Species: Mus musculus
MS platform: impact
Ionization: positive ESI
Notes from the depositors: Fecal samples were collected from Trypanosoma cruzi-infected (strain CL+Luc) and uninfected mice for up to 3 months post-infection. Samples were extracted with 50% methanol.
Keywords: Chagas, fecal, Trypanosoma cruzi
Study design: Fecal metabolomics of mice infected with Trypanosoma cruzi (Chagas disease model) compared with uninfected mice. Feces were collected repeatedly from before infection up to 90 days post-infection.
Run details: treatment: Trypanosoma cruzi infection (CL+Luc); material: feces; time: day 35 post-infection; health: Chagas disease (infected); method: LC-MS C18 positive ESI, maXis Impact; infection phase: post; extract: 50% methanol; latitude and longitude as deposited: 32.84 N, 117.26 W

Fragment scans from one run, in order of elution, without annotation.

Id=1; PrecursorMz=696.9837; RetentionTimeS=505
mass/charge, INTENSITY
117.0596, 55
117.0958, 100
175.1378, 82
233.1774, 49
389.2502, 48
447.2617, 57
447.2917, 46
505.3015, 44
621.3865, 51
670.4611, 49

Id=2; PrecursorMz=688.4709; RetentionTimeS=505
mass/charge, INTENSITY
117.0600, 57
117.0956, 75
175.1379, 48
389.2183, 41
447.2596, 59
505.3019, 51
621.3851, 49
684.7820, 70
685.1138, 100
685.4506, 54

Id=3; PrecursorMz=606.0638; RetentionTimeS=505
mass/charge, INTENSITY
99.0857, 4
117.0954, 9
175.1373, 4
177.1173, 4
389.2538, 9
437.2348, 4
447.2930, 10
505.3369, 6
603.4109, 7
606.0630, 100

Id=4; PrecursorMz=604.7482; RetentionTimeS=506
mass/charge, INTENSITY
117.0965, 81
133.0905, 68
175.1367, 75
389.2542, 100
437.2400, 77
447.2946, 84
495.2827, 50
505.3376, 68
563.3765, 49
601.3953, 61

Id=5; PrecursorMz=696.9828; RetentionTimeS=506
mass/charge, INTENSITY
117.0959, 63
175.1374, 69
389.2212, 44
389.2502, 40
447.2608, 38
447.2956, 52
563.3436, 46
670.4559, 59
693.4725, 100
693.9745, 45

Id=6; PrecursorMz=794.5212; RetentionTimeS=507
mass/charge, INTENSITY
117.0955, 5
175.1368, 4
186.1281, 3
233.1772, 2
389.2522, 3
447.2945, 3
505.3373, 3
695.4178, 3
753.4604, 3
794.5209, 100

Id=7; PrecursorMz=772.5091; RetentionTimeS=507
mass/charge, INTENSITY
117.0960, 5
175.1370, 4
186.1283, 3
389.2541, 3
419.2283, 3
447.2958, 3
505.3355, 2
593.3526, 2
767.4795, 2
772.5079, 100

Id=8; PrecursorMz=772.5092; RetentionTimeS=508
mass/charge, INTENSITY
117.0954, 5
157.1083, 2
175.1377, 4
186.1288, 3
389.2547, 3
447.2948, 3
505.3354, 2
709.4352, 2
767.4763, 3
772.5083, 100

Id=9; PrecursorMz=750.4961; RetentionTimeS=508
mass/charge, INTENSITY
117.0960, 4
175.1378, 4
389.2544, 3
447.2938, 2
665.4087, 2
747.4865, 5
747.8219, 6
748.1562, 4
748.4905, 3
750.4956, 100

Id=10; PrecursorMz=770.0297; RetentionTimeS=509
mass/charge, INTENSITY
117.0960, 100
157.1256, 42
175.1375, 69
186.1285, 34
233.1795, 43
389.2543, 41
651.3894, 34
709.4328, 43
766.5141, 36
767.4788, 50

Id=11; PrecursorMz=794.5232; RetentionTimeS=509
mass/charge, INTENSITY
99.0856, 4
117.0962, 7
157.1253, 4
175.1357, 6
186.1293, 3
389.2528, 4
447.2943, 4
695.4200, 3
753.4642, 4
794.5217, 100

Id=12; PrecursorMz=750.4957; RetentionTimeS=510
mass/charge, INTENSITY
117.0952, 4
175.1373, 4
186.1282, 3
389.2534, 2
447.2965, 3
747.4856, 7
747.8226, 7
748.1551, 6
748.4902, 3
750.4952, 100

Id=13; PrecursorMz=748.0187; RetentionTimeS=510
mass/charge, INTENSITY
117.0957, 40
175.1371, 25
233.1800, 19
389.2529, 17
447.2955, 18
744.8474, 86
745.1827, 100
745.5184, 80
745.8505, 38
746.1832, 16

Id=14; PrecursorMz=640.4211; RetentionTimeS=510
mass/charge, INTENSITY
117.0953, 8
133.0904, 4
175.1371, 5
313.2018, 3
389.2550, 7
447.2951, 8
505.3342, 6
563.3780, 4
637.4113, 4
640.4215, 100

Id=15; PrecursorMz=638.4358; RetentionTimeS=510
mass/charge, INTENSITY
117.0972, 100
133.0912, 72
175.1377, 75
389.2526, 100
447.2944, 83
505.3365, 77
597.3459, 52
621.4224, 52
635.0757, 50
635.4132, 59

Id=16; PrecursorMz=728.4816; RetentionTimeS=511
mass/charge, INTENSITY
117.0956, 4
175.1374, 3
186.1278, 3
389.2188, 2
389.2538, 3
447.2652, 2
447.2905, 3
621.3867, 2
699.4760, 2
728.4821, 100

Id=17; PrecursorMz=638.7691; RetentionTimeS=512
mass/charge, INTENSITY
117.0954, 65
133.0901, 47
166.0949, 41
175.1357, 69
389.2521, 81
447.2944, 80
505.3387, 66
621.4180, 48
635.4128, 100
635.7382, 59

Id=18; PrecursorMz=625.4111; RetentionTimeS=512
mass/charge, INTENSITY
117.0955, 9
175.1382, 5
331.2126, 4
389.2533, 7
447.2938, 10
505.3374, 7
563.3768, 5
611.3643, 5
622.0319, 10
625.4097, 100

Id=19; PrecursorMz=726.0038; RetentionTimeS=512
mass/charge, INTENSITY
117.0958, 100
175.1380, 92
186.1275, 51
233.1796, 51
389.2177, 54
389.2497, 58
447.2910, 49
505.3002, 56
679.4242, 48
699.4769, 57

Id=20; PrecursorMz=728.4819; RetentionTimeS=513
mass/charge, INTENSITY
117.0959, 5
175.1368, 3
186.1269, 2
389.2530, 3
447.2585, 2
447.2935, 3
505.3046, 2
563.3418, 3
679.4256, 3
728.4818, 100

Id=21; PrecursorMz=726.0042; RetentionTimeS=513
mass/charge, INTENSITY
117.0958, 100
175.1366, 83
233.1783, 44
389.2151, 44
389.2512, 52
447.2586, 42
447.2960, 55
505.2997, 45
621.3842, 42
722.4902, 48

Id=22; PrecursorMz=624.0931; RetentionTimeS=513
mass/charge, INTENSITY
117.0962, 46
175.1375, 33
389.2539, 47
447.2961, 39
505.3331, 31
563.3771, 28
620.7370, 73
621.0700, 41
621.4119, 46
622.0300, 100

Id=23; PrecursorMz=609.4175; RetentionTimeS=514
mass/charge, INTENSITY
117.0961, 76
175.1379, 59
331.2119, 49
389.2538, 86
393.2118, 59
447.2936, 100
505.3370, 88
563.3764, 48
606.0606, 68
606.3938, 47

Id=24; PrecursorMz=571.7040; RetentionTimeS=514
mass/charge, INTENSITY
103.0430, 4
117.0946, 5
175.1387, 5
233.1769, 6
333.1542, 5
389.2520, 10
447.2947, 12
497.2981, 5
505.3374, 7
571.7018, 100

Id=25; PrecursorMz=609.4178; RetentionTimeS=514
mass/charge, INTENSITY
87.0502, 48
117.0954, 67
175.1379, 47
389.2511, 64
393.2114, 53
447.2935, 74
505.3377, 88
563.3763, 54
606.0585, 100
606.3963, 64

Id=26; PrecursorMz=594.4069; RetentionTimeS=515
mass/charge, INTENSITY
117.0966, 78
175.1373, 44
331.2109, 43
389.2511, 84
447.2918, 100
505.3304, 75
563.3763, 43
581.3499, 38
591.0520, 54
591.3831, 58

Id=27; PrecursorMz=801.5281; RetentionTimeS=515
mass/charge, INTENSITY
117.0954, 5
175.1380, 5
186.1278, 3
389.2536, 3
447.2938, 4
505.3343, 3
651.3939, 3
709.4354, 3
767.4769, 3
801.5288, 100

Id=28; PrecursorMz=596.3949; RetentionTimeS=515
mass/charge, INTENSITY
117.0960, 8
175.1369, 7
331.2108, 6
389.2524, 10
447.2919, 9
476.2958, 4
505.3320, 7
563.3714, 8
581.3531, 5
596.3934, 100

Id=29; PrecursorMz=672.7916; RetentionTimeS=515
mass/charge, INTENSITY
89.0653, 6
117.0957, 7
133.0910, 7
175.1382, 8
177.1156, 5
669.4443, 18
669.7700, 6
669.9521, 12
670.4576, 100
670.9597, 75

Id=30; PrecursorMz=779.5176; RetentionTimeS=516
mass/charge, INTENSITY
117.0958, 5
175.1367, 4
186.1284, 2
389.2526, 3
433.2416, 3
447.2954, 4
549.3259, 3
665.4108, 3
723.4517, 3
779.5162, 100

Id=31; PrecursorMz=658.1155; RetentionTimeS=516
mass/charge, INTENSITY
117.0963, 98
133.0909, 83
175.1379, 75
389.2520, 67
447.2934, 70
505.3344, 56
563.3775, 54
654.7583, 63
655.0903, 73
655.4338, 100

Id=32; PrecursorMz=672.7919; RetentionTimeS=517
mass/charge, INTENSITY
117.0958, 15
133.0907, 10
175.1364, 12
447.2928, 11
505.3357, 10
641.3781, 9
669.4400, 15
669.9513, 9
670.4576, 100
670.9582, 72

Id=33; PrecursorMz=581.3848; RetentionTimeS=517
mass/charge, INTENSITY
117.0950, 7
299.1411, 50
313.2023, 4
331.2111, 4
389.2513, 7
447.2941, 9
505.3363, 8
537.3315, 4
563.3745, 4
581.3842, 100

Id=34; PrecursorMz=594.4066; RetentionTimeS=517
mass/charge, INTENSITY
117.0956, 23
133.0908, 11
313.2023, 12
389.2506, 20
447.2905, 20
505.3315, 12
591.0489, 100
591.3850, 81
591.7203, 39
592.3856, 14

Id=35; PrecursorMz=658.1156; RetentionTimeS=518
mass/charge, INTENSITY
117.0959, 100
133.0911, 77
175.1371, 80
389.2515, 78
447.2953, 94
505.3363, 73
563.3792, 68
654.7623, 74
655.0956, 79
655.4288, 61

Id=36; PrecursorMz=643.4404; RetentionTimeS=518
mass/charge, INTENSITY
89.0642, 49
115.0809, 43
117.0960, 100
133.0900, 47
175.1367, 67
389.2530, 54
447.2935, 67
505.3379, 49
640.0863, 48
640.4149, 73

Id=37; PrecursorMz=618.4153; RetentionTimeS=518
mass/charge, INTENSITY
117.0958, 19
175.1389, 13
313.2002, 12
389.2527, 18
447.2961, 25
505.3360, 13
615.4048, 100
615.7408, 94
616.0744, 56
616.4104, 22

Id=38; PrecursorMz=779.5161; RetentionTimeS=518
mass/charge, INTENSITY
115.0808, 4
117.0961, 7
175.1375, 6
186.1284, 4
233.1786, 4
389.2521, 4
447.2909, 5
505.3334, 4
776.5009, 4
779.5175, 100

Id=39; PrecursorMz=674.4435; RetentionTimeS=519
mass/charge, INTENSITY
117.0956, 17
175.1373, 8
389.2536, 9
447.2935, 10
505.3365, 9
563.3740, 7
641.3732, 7
670.9583, 16
671.4563, 9
674.4429, 100

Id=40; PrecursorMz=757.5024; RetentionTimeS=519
mass/charge, INTENSITY
117.0963, 6
175.1369, 5
389.2526, 4
447.2649, 3
447.2931, 4
505.3015, 3
621.3860, 3
679.4235, 3
737.4753, 3
757.5027, 100

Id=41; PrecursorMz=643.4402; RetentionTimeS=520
mass/charge, INTENSITY
117.0965, 64
175.1374, 47
389.2531, 54
447.2962, 58
491.3096, 29
505.3357, 46
563.3818, 39
640.0840, 46
640.4148, 100
640.9146, 42

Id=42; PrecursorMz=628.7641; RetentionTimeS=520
mass/charge, INTENSITY
117.0956, 21
223.0677, 64
225.0471, 28
285.0123, 46
299.0653, 58
355.0723, 100
356.0739, 45
357.0699, 28
359.0322, 20
625.7444, 18

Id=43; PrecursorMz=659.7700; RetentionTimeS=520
mass/charge, INTENSITY
117.0963, 11
133.0901, 5
175.1365, 8
177.1152, 5
389.2533, 8
447.2931, 13
505.3372, 9
563.3781, 9
621.4197, 5
659.7679, 100

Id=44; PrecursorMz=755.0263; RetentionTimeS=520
mass/charge, INTENSITY
117.0960, 45
175.1370, 43
233.1780, 30
389.2540, 31
447.2578, 29
447.2921, 28
505.3013, 25
752.1592, 62
752.4916, 100
752.8262, 65

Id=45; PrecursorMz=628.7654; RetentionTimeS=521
mass/charge, INTENSITY
117.0955, 32
223.0677, 55
225.0468, 30
285.0128, 44
299.0642, 57
355.0725, 100
356.0744, 36
447.2943, 36
505.3359, 33
625.3911, 28

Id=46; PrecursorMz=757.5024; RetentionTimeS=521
mass/charge, INTENSITY
117.0961, 8
175.1373, 6
186.1279, 4
233.1787, 4
389.2521, 5
447.2939, 5
505.3301, 4
563.3438, 3
737.4798, 4
757.5027, 100

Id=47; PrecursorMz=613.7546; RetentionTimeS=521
mass/charge, INTENSITY
117.0960, 68
133.0910, 49
175.1374, 55
389.2520, 58
447.2927, 84
505.3336, 51
563.3742, 44
610.7333, 52
611.0682, 37
611.3942, 100

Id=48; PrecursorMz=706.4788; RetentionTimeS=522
mass/charge, INTENSITY
89.0656, 57
99.0851, 64
117.0953, 100
133.0903, 83
175.1384, 62
177.1176, 55
233.1782, 39
648.7739, 40
649.1106, 40
703.4586, 55

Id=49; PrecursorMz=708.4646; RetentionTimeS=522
mass/charge, INTENSITY
99.0858, 6
115.0807, 5
117.0952, 7
133.0909, 11
175.1369, 6
177.1178, 6
389.2479, 5
505.3230, 5
706.4695, 17
708.4666, 100

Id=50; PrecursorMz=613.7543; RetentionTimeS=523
mass/charge, INTENSITY
117.0955, 79
175.1370, 55
349.1861, 53
389.2502, 77
447.2920, 100
505.3330, 79
563.3789, 46
610.3969, 73
610.7319, 51
611.3939, 71

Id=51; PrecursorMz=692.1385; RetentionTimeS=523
mass/charge, INTENSITY
99.0861, 55
115.0794, 62
117.0960, 94
133.0900, 100
157.1270, 51
175.1369, 94
233.1780, 57
447.2938, 76
688.7819, 84
689.1190, 82

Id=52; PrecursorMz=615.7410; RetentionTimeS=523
mass/charge, INTENSITY
117.0954, 9
175.1365, 8
313.2018, 6
331.2098, 5
349.1846, 7
389.2501, 13
447.2925, 14
505.3321, 13
563.3741, 9
615.7401, 100

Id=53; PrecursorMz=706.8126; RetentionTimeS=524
mass/charge, INTENSITY
99.0857, 47
117.0954, 97
133.0903, 77
175.1365, 54
177.1167, 41
447.2910, 47
505.3341, 41
703.1234, 63
703.4561, 100
703.7964, 64

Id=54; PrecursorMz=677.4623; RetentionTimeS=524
mass/charge, INTENSITY
87.0493, 41
89.0651, 45
99.0858, 44
117.0958, 89
133.0915, 100
157.1279, 48
175.1375, 79
674.1085, 73
674.4422, 84
674.7789, 38

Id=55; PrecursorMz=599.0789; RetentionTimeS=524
mass/charge, INTENSITY
117.0962, 81
175.1374, 57
313.2015, 43
389.2514, 77
447.2967, 100
505.3346, 69
595.3724, 52
595.7231, 60
596.0543, 52
596.3876, 53

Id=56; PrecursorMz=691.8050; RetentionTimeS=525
mass/charge, INTENSITY
115.0805, 38
117.0955, 66
133.0904, 45
175.1376, 50
389.2530, 41
447.2923, 51
688.1087, 44
688.4457, 83
688.7812, 100
689.1174, 49

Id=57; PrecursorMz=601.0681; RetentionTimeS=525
mass/charge, INTENSITY
117.0959, 8
175.1369, 7
313.2057, 5
363.2015, 5
389.2529, 12
447.2961, 13
505.3347, 9
563.3799, 7
595.3665, 6
601.0656, 100

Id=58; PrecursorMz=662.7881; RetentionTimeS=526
mass/charge, INTENSITY
89.0653, 52
115.0803, 55
117.0959, 100
133.0906, 98
175.1376, 63
177.1165, 50
389.2545, 49
447.2927, 66
659.4347, 71
659.7737, 56

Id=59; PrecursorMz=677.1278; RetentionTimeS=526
mass/charge, INTENSITY
99.0860, 37
115.0803, 32
117.0949, 78
133.0905, 49
175.1381, 52
447.2944, 59
505.3361, 45
673.7733, 82
674.1044, 100
674.4406, 43

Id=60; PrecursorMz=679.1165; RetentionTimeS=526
mass/charge, INTENSITY
117.0955, 9
133.0904, 6
175.1373, 7
389.2511, 8
447.2938, 10
505.3369, 8
563.3760, 7
621.4173, 4
655.3921, 5
679.1146, 100

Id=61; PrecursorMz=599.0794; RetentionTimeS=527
mass/charge, INTENSITY
117.0958, 19
175.1365, 18
389.2523, 28
447.2960, 32
505.3347, 18
595.3780, 23
595.7211, 100
596.0566, 94
596.3893, 40
596.7263, 13

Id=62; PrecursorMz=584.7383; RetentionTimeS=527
mass/charge, INTENSITY
117.0962, 34
175.1378, 30
299.1429, 26
301.1589, 100
313.2031, 18
389.2545, 28
447.2921, 38
505.3385, 21
563.3770, 30
581.3859, 18

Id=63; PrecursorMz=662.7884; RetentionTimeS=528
mass/charge, INTENSITY
117.0953, 100
133.0903, 65
175.1366, 73
389.2532, 80
437.2368, 49
447.2953, 87
505.3359, 63
563.3763, 60
659.4308, 82
659.7646, 55

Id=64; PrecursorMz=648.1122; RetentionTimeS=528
mass/charge, INTENSITY
115.0803, 39
117.0960, 100
133.0906, 67
157.1267, 40
175.1364, 65
389.2526, 46
447.2930, 73
505.3350, 69
644.7589, 44
645.0945, 55

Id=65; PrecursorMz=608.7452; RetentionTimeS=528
mass/charge, INTENSITY
117.0959, 77
175.1363, 57
331.2131, 39
389.2522, 96
447.2944, 100
505.3385, 64
563.3793, 70
605.3926, 67
605.7299, 54
606.3937, 41

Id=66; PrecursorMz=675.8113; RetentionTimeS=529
mass/charge, INTENSITY
117.0958, 16
133.0903, 10
389.2520, 12
447.2943, 15
505.3362, 16
649.7657, 11
655.3889, 9
673.4365, 100
673.7705, 99
674.1056, 69

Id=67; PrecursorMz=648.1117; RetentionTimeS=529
mass/charge, INTENSITY
117.0958, 100
133.0893, 56
175.1369, 82
233.1779, 48
389.2528, 80
447.2926, 83
505.3350, 73
621.4208, 52
644.7543, 75
645.0910, 61

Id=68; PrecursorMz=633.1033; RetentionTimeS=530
mass/charge, INTENSITY
117.0962, 100
133.0898, 45
157.1252, 35
175.1370, 54
389.2515, 56
447.2940, 54
505.3331, 36
563.3783, 38
629.7434, 39
630.0795, 60

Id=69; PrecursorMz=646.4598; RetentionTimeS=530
mass/charge, INTENSITY
117.0956, 54
133.0901, 30
175.1372, 33
389.2507, 31
447.2941, 55
505.3344, 38
563.3781, 37
644.0845, 92
644.4198, 100
644.7532, 78

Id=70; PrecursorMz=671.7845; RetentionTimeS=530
mass/charge, INTENSITY
117.0958, 22
133.0910, 12
175.1386, 11
649.4312, 16
649.7658, 20
650.0967, 12
668.7638, 11
669.1007, 12
669.4316, 100
669.9349, 77

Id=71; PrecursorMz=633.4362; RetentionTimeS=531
mass/charge, INTENSITY
117.0957, 100
133.0906, 42
175.1371, 65
349.1865, 46
389.2533, 85
447.2930, 92
505.3321, 71
563.3774, 52
621.4173, 45
630.4159, 60

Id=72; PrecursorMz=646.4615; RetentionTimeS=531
mass/charge, INTENSITY
117.0962, 25
175.1365, 23
389.2554, 28
393.2119, 18
447.2939, 26
505.3375, 25
563.3758, 24
644.0866, 92
644.4217, 100
644.7549, 63

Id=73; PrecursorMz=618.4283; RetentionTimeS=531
mass/charge, INTENSITY
99.0846, 49
117.0961, 99
133.0910, 54
175.1378, 67
389.2535, 75
447.2961, 77
505.3412, 73
563.3740, 67
615.4034, 97
615.7428, 100

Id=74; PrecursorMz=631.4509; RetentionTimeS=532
mass/charge, INTENSITY
117.0962, 68
157.1263, 32
175.1375, 49
389.2514, 66
447.2915, 63
505.3273, 65
563.3756, 44
621.4184, 37
629.4125, 97
629.7457, 100

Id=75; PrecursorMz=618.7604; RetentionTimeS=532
mass/charge, INTENSITY
99.0858, 36
117.0958, 100
133.0903, 50
175.1370, 60
389.2530, 77
447.2962, 75
505.3373, 57
563.3751, 48
595.3705, 41
615.4076, 38

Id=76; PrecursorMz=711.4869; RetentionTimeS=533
mass/charge, INTENSITY
89.0654, 46
99.0854, 63
115.0815, 51
117.0957, 100
133.0905, 82
157.1259, 64
175.1370, 86
177.1164, 55
708.1317, 63
708.4595, 68

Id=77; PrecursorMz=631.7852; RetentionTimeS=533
mass/charge, INTENSITY
117.0958, 35
175.1374, 24
389.2500, 39
447.2933, 32
505.3334, 35
563.3793, 25
621.4180, 21
629.4104, 98
629.7449, 100
630.0787, 71

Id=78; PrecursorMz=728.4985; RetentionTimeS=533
mass/charge, INTENSITY
117.0957, 9
175.1362, 8
233.1787, 6
389.2511, 10
447.2929, 15
505.3365, 10
563.3770, 7
621.4159, 8
679.4644, 6
728.4972, 100

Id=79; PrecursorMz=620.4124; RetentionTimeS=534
mass/charge, INTENSITY
117.0965, 12
133.0911, 5
175.1378, 6
331.2120, 6
389.2521, 12
447.2946, 15
483.3055, 5
505.3370, 10
563.3799, 8
620.4135, 100

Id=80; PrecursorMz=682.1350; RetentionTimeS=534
mass/charge, INTENSITY
99.0854, 50
117.0961, 100
133.0907, 80
175.1369, 86
233.1781, 48
477.3080, 43
667.4252, 42
678.7770, 65
679.1129, 88
679.4495, 77

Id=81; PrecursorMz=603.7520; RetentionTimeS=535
mass/charge, INTENSITY
117.0956, 100
175.1367, 62
313.1997, 49
331.2120, 47
389.2522, 77
447.2940, 95
461.2911, 55
505.3357, 90
563.3774, 59
600.7303, 49

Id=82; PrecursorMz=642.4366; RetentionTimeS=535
mass/charge, INTENSITY
117.0959, 100
175.1389, 65
389.2551, 56
447.2962, 52
505.3353, 54
620.0790, 50
620.4127, 62
639.4135, 52
640.4131, 57
640.9126, 47

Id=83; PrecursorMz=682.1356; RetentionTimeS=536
mass/charge, INTENSITY
89.0648, 43
99.0853, 40
115.0797, 44
117.0963, 100
133.0907, 67
175.1368, 74
233.1776, 37
447.2875, 36
678.7767, 53
679.4507, 55

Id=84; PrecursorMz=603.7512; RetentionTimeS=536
mass/charge, INTENSITY
117.0960, 83
175.1368, 68
331.2125, 49
377.2161, 46
389.2532, 100
447.2946, 95
505.3374, 79
563.3760, 61
600.3896, 52
600.7244, 46

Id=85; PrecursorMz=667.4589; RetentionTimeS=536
mass/charge, INTENSITY
89.0652, 50
99.0854, 45
115.0799, 45
117.0960, 100
133.0896, 63
175.1372, 81
233.1792, 43
477.3017, 45
664.1031, 69
664.4465, 78

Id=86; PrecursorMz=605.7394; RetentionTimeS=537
mass/charge, INTENSITY
117.0954, 11
175.1372, 7
313.2001, 6
389.2532, 14
432.2745, 6
447.2934, 14
461.2935, 6
505.3398, 10
563.3807, 6
605.7371, 100

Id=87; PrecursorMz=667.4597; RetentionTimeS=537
mass/charge, INTENSITY
87.0494, 46
89.0653, 46
99.0863, 52
115.0806, 66
117.0963, 100
133.0912, 70
157.1269, 41
175.1372, 54
177.1162, 48
664.4398, 69

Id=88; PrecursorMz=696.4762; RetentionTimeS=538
mass/charge, INTENSITY
117.0960, 46
175.1363, 30
389.2544, 23
447.2951, 26
505.3362, 28
621.4171, 25
692.7847, 48
693.1155, 100
693.4523, 89
693.7871, 43

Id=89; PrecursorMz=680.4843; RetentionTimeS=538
mass/charge, INTENSITY
117.0952, 45
133.0903, 28
175.1369, 35
389.2515, 24
447.2928, 30
505.3326, 27
563.3751, 26
678.1077, 73
678.4440, 100
678.7770, 64

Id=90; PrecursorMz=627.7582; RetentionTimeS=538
mass/charge, INTENSITY
117.0954, 90
175.1377, 67
313.2019, 43
389.2511, 100
447.2971, 94
505.3362, 68
563.3771, 59
605.7316, 50
621.4211, 60
625.0825, 51

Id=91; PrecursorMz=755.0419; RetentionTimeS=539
mass/charge, INTENSITY
117.0962, 100
157.1262, 38
175.1373, 92
233.1787, 44
389.2532, 53
447.2936, 70
505.3349, 58
563.3778, 54
621.4176, 51
679.4586, 38

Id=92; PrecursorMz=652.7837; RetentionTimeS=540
mass/charge, INTENSITY
89.0657, 55
99.0863, 52
117.0949, 95
133.0901, 82
175.1376, 76
177.1161, 48
447.2962, 59
477.3026, 52
649.4320, 60
649.7627, 100

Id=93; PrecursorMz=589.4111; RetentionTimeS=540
mass/charge, INTENSITY
117.0959, 73
157.1275, 41
175.1360, 46
331.2106, 41
389.2525, 85
447.2943, 100
505.3363, 50
563.3787, 46
586.0540, 82
586.3843, 50

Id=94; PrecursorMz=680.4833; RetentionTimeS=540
mass/charge, INTENSITY
117.0962, 29
175.1372, 17
389.2527, 19
447.2952, 17
505.3328, 17
563.3792, 18
621.4206, 16
678.1080, 89
678.4423, 100
678.7764, 60

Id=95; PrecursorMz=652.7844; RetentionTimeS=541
mass/charge, INTENSITY
115.0798, 41
117.0958, 100
133.0903, 60
157.1256, 40
175.1372, 67
389.2509, 59
447.2910, 65
505.3336, 45
563.3718, 53
621.4124, 43

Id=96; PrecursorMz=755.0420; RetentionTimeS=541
mass/charge, INTENSITY
99.0854, 38
117.0962, 100
175.1366, 93
233.1788, 47
389.2520, 52
447.2939, 78
505.3357, 69
563.3765, 62
621.4199, 51
679.4601, 40

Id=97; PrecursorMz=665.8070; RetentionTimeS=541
mass/charge, INTENSITY
117.0958, 33
175.1380, 28
389.2529, 30
393.2105, 22
447.2923, 27
505.3371, 25
621.4202, 22
663.4307, 78
663.7675, 100
664.0992, 61

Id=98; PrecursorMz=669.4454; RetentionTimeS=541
mass/charge, INTENSITY
117.0955, 15
175.1355, 12
389.2533, 18
393.2093, 13
440.2693, 10
447.2919, 20
505.3345, 14
563.3785, 15
621.4178, 14
669.4452, 100

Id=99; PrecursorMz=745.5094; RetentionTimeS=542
mass/charge, INTENSITY
99.0850, 46
115.0800, 41
117.0960, 100
133.0909, 46
157.1272, 44
175.1363, 87
233.1796, 39
389.2537, 31
447.2924, 35
563.3752, 28

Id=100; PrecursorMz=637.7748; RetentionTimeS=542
mass/charge, INTENSITY
117.0955, 100
133.0895, 55
175.1369, 70
389.2513, 53
447.2932, 67
634.7520, 52
635.0870, 52
635.4097, 95
635.6609, 86
635.9162, 54

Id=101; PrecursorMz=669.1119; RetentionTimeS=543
mass/charge, INTENSITY
117.0961, 12
175.1374, 9
389.2514, 11
393.2128, 8
440.2718, 7
447.2949, 14
505.3338, 12
563.3769, 13
621.4198, 9
669.1108, 100

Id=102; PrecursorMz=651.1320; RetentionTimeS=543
mass/charge, INTENSITY
117.0958, 64
175.1371, 41
389.2522, 43
447.2905, 54
505.3353, 44
563.3754, 38
621.4157, 31
648.7570, 99
649.0938, 100
649.4227, 56

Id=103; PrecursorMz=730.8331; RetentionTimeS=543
mass/charge, INTENSITY
99.0852, 42
115.0800, 38
117.0963, 100
133.0902, 85
157.1276, 61
175.1372, 90
177.1164, 59
727.1370, 40
727.4736, 53
727.8123, 55

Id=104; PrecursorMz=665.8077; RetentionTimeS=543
mass/charge, INTENSITY
117.0963, 20
175.1370, 18
389.2514, 16
393.2091, 13
447.2910, 21
505.3344, 18
563.3780, 12
663.4333, 84
663.7664, 100
664.1003, 56

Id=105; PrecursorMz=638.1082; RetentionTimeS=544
mass/charge, INTENSITY
117.0964, 100
133.0906, 45
175.1368, 72
331.2113, 43
389.2559, 76
447.2933, 84
505.3354, 80
563.3778, 58
621.4188, 61
635.6594, 54

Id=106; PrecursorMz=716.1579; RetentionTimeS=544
mass/charge, INTENSITY
99.0860, 57
115.0803, 46
117.0959, 100
133.0907, 99
157.1258, 46
175.1366, 90
177.1151, 58
233.1786, 51
712.8013, 54
713.1348, 53

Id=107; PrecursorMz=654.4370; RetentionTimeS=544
mass/charge, INTENSITY
117.0968, 9
133.0900, 7
175.1362, 9
389.2505, 16
447.2921, 19
505.3325, 17
563.3742, 13
621.4178, 11
639.3942, 7
654.4336, 100

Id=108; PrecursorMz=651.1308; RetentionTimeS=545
mass/charge, INTENSITY
117.0959, 24
175.1370, 17
389.2525, 23
447.2953, 28
505.3328, 21
563.3731, 17
621.4171, 19
648.7579, 86
649.0912, 100
649.4255, 60

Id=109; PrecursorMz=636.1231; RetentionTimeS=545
mass/charge, INTENSITY
99.0860, 35
117.0956, 72
175.1370, 61
389.2505, 52
447.2939, 64
505.3366, 61
563.3779, 35
621.4151, 40
634.0819, 100
634.4158, 78

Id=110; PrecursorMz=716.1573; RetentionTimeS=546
mass/charge, INTENSITY
87.0492, 36
99.0857, 51
117.0961, 100
133.0911, 60
157.1279, 43
175.1377, 76
177.1166, 43
712.4638, 36
712.7971, 42
713.1376, 48

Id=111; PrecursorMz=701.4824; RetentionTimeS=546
mass/charge, INTENSITY
117.0962, 56
133.0900, 48
157.1259, 35
175.1361, 43
177.1170, 29
233.1790, 25
698.1287, 30
698.4564, 100
698.7916, 26
698.9520, 33

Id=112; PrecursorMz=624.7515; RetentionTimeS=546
mass/charge, INTENSITY
117.0956, 14
175.1381, 11
389.2525, 14
447.2934, 15
461.2906, 7
505.3352, 8
563.3777, 7
621.4202, 9
622.0302, 17
624.7494, 100

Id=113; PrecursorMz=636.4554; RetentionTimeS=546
mass/charge, INTENSITY
117.0958, 52
175.1368, 38
389.2548, 39
447.2939, 48
505.3340, 35
563.3777, 30
621.4176, 25
634.0831, 96
634.4170, 100
634.7509, 73

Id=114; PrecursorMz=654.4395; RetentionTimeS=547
mass/charge, INTENSITY
117.0950, 18
133.0927, 8
175.1365, 11
349.1879, 8
389.2498, 13
447.2919, 15
505.3331, 18
563.3762, 14
621.4171, 13
654.4359, 100

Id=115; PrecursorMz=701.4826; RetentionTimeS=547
mass/charge, INTENSITY
87.0500, 34
99.0854, 33
117.0966, 82
133.0910, 53
157.1273, 32
175.1371, 60
233.1781, 36
698.1244, 35
698.4514, 100
698.9543, 38

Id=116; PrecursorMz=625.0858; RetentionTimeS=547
mass/charge, INTENSITY
117.0954, 10
175.1371, 7
389.2541, 12
432.2701, 5
447.2949, 11
505.3347, 9
563.3790, 9
621.4216, 8
622.0291, 10
625.0840, 100

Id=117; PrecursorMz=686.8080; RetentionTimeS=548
mass/charge, INTENSITY
89.0648, 51
99.0854, 61
117.0957, 85
133.0906, 84
157.1270, 55
175.1372, 100
233.1784, 60
683.4504, 75
683.7841, 88
685.2112, 56

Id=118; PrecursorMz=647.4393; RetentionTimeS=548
mass/charge, INTENSITY
117.0960, 98
133.0907, 54
175.1369, 69
389.2558, 99
447.2917, 100
505.3328, 75
563.3786, 72
624.7505, 77
625.0879, 100
625.4222, 49
